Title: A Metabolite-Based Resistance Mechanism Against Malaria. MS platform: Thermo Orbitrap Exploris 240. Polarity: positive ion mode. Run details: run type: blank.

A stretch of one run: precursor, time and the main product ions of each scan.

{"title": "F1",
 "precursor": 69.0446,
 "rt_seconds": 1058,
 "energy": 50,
 "mz": [40.6954,61.8772,69.0446],
 "intensity": [13,12,100]}

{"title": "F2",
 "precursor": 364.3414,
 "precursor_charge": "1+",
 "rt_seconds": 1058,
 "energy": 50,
 "mz": [70.8857,83.9490,84.8753,179.1546],
 "intensity": [90,95,100,90]}

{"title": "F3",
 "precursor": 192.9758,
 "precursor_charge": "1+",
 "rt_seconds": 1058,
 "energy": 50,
 "mz": [53.9191,73.2680,77.5880,94.9461,112.5751,154.8285],
 "intensity": [83,91,92,100,84,89]}

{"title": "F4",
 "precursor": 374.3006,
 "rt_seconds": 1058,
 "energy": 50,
 "mz": [57.4579,80.0718,135.8538,155.1383],
 "intensity": [85,100,96,85]}

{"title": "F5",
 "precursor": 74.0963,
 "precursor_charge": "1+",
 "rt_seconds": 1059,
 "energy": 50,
 "mz": [46.0650,74.0964],
 "intensity": [11,100]}

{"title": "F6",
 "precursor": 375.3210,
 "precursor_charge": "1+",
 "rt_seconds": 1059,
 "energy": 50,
 "mz": [54.5749,56.0664],
 "intensity": [100,84]}

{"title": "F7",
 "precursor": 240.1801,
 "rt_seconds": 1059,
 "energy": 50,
 "mz": [107.1484,122.1446,195.3931,196.5524,219.4908],
 "intensity": [83,90,78,100,82]}

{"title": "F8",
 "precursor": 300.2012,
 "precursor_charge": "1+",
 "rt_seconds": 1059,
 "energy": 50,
 "mz": [53.8740,59.9464,62.1065,82.6874,120.0054,121.5080,121.8503],
 "intensity": [78,75,89,91,86,100,83]}

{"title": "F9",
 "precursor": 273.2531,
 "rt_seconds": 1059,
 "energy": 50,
 "mz": [62.1981,68.7735,78.3133,82.7961,88.4385,94.7692,167.0745,180.0812],
 "intensity": [73,72,64,72,63,66,73,100]}

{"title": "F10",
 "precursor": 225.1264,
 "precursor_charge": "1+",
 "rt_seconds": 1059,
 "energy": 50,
 "mz": [58.0650,158.9288],
 "intensity": [100,93]}

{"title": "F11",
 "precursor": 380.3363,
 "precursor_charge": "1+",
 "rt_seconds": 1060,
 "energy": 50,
 "mz": [51.7186,56.6819,60.6055,70.6369,109.5001,124.4605,178.7958,252.8727,294.0412],
 "intensity": [85,86,100,76,83,76,97,76,83]}

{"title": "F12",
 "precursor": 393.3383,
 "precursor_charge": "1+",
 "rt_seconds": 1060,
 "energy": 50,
 "mz": [74.9165,153.0032,207.2634,322.2540],
 "intensity": [25,26,26,100]}

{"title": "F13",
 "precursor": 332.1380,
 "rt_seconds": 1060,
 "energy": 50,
 "mz": [58.0650,91.0541,240.2682],
 "intensity": [39,100,26]}

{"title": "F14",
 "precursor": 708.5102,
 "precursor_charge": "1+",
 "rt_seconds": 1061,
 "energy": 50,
 "mz": [327.0769,383.1411,439.2010,495.2649,551.3267,607.3891],
 "intensity": [84,56,43,100,96,39]}

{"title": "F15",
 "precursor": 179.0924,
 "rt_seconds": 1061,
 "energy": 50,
 "mz": [74.9946,77.0041,91.9579],
 "intensity": [88,93,100]}

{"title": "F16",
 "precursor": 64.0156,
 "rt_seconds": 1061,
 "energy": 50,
 "mz": [40.4288,41.0357,41.7898,43.6899,44.9146,44.9629,45.0944,45.2932,45.4014,45.9256,45.9287,46.8083,47.2834,47.9955,48.0343,49.2208,50.9995,51.2753,52.9471,54.1995,58.0382,59.3689,61.8634,61.8893],
 "intensity": [78,77,100,85,70,70,80,93,78,91,80,94,84,82,89,82,86,90,76,89,67,95,90,80]}

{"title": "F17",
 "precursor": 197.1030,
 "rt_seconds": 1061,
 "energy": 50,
 "mz": [74.3626,75.3778,120.6881,184.2335],
 "intensity": [100,91,98,91]}

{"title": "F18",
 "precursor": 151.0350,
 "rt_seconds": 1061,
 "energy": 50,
 "mz": [42.0628,45.0335,53.9695,82.0141,91.9729,94.9925,110.0090,128.0195],
 "intensity": [20,100,26,27,24,28,42,57]}

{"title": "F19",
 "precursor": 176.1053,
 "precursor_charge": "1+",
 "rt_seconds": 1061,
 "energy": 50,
 "mz": [41.1524,42.3591,44.9007,48.1478,53.2156,57.3409,103.8519],
 "intensity": [90,95,94,97,87,100,89]}

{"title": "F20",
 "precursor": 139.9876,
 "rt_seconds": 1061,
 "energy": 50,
 "mz": [42.6936,60.5251,116.9717],
 "intensity": [34,37,100]}

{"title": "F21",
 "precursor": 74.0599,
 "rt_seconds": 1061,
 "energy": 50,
 "mz": [46.0650],
 "intensity": [100]}

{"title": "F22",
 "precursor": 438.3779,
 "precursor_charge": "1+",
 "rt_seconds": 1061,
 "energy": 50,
 "mz": [59.3272,66.0298,122.1849,133.0833,150.3581,165.3463,173.6967,198.6510],
 "intensity": [92,85,90,100,77,94,92,97]}

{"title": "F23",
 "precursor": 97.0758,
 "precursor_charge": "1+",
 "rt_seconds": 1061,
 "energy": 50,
 "mz": [75.9864,97.0762],
 "intensity": [13,100]}

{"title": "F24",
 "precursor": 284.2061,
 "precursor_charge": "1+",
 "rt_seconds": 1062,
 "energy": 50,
 "mz": [252.6139,253.9032,261.5907,264.9913],
 "intensity": [96,86,100,84]}

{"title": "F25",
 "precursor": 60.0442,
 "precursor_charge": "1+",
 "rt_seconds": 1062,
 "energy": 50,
 "mz": [40.0035,42.0338,43.0178,60.0443],
 "intensity": [1,2,37,100]}

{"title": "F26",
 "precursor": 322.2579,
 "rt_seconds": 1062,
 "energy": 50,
 "mz": [54.0080,54.9723,90.9277,261.7433],
 "intensity": [100,90,87,77]}

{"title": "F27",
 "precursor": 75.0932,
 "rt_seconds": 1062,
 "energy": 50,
 "mz": [46.0650,47.0684,50.2797,54.6977,66.5365,71.0760],
 "intensity": [100,73,34,36,39,46]}

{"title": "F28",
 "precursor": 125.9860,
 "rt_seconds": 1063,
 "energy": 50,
 "mz": [53.3889,81.8724,82.0959,84.9597],
 "intensity": [89,81,80,100]}

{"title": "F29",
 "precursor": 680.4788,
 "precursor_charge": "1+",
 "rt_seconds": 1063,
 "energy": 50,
 "mz": [207.0273,247.1746,619.7903,631.2117],
 "intensity": [100,88,88,94]}

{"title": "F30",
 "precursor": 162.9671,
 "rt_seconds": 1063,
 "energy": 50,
 "mz": [42.4690,110.3440],
 "intensity": [100,98]}

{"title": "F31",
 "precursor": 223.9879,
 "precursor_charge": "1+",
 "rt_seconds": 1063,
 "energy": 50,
 "mz": [88.2423,94.4816,149.5092,178.9906,182.1622],
 "intensity": [94,100,93,82,87]}

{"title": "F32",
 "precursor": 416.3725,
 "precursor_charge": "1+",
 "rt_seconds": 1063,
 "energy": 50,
 "mz": [82.8103,85.6150,98.8729,119.0440,349.1929],
 "intensity": [91,90,87,100,100]}

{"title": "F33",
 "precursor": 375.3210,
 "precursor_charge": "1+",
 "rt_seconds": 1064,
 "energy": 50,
 "mz": [50.8307,58.2736,59.7400,82.6043,229.2804,230.4649,300.9529,337.0858],
 "intensity": [79,78,92,88,78,84,100,87]}

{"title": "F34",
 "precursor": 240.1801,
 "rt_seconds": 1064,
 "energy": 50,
 "mz": [50.9108,54.8765,64.5121,76.8962,93.3175,122.6514,201.8349],
 "intensity": [79,86,85,81,100,91,86]}

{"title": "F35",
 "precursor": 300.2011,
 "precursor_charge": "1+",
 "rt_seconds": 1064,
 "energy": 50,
 "mz": [59.8055,67.0439,69.3064],
 "intensity": [100,78,67]}

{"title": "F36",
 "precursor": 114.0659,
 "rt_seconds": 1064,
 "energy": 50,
 "mz": [44.0494,72.0808,86.0597,114.0659],
 "intensity": [91,41,27,100]}

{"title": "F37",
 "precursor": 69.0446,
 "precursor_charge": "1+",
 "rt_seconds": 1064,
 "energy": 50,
 "mz": [58.8576,62.6275,69.0447],
 "intensity": [13,11,100]}

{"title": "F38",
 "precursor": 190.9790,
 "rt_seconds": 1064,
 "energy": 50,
 "mz": [75.0968,79.1081,165.0265],
 "intensity": [88,100,92]}

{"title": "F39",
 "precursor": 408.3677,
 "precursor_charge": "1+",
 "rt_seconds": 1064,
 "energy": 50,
 "mz": [54.0709,57.3755,63.6977,112.3912,140.9859,278.0799,398.6104],
 "intensity": [84,87,88,100,92,90,95]}

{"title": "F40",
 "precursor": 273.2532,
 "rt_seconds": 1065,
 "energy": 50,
 "mz": [180.0821,262.4005],
 "intensity": [100,85]}
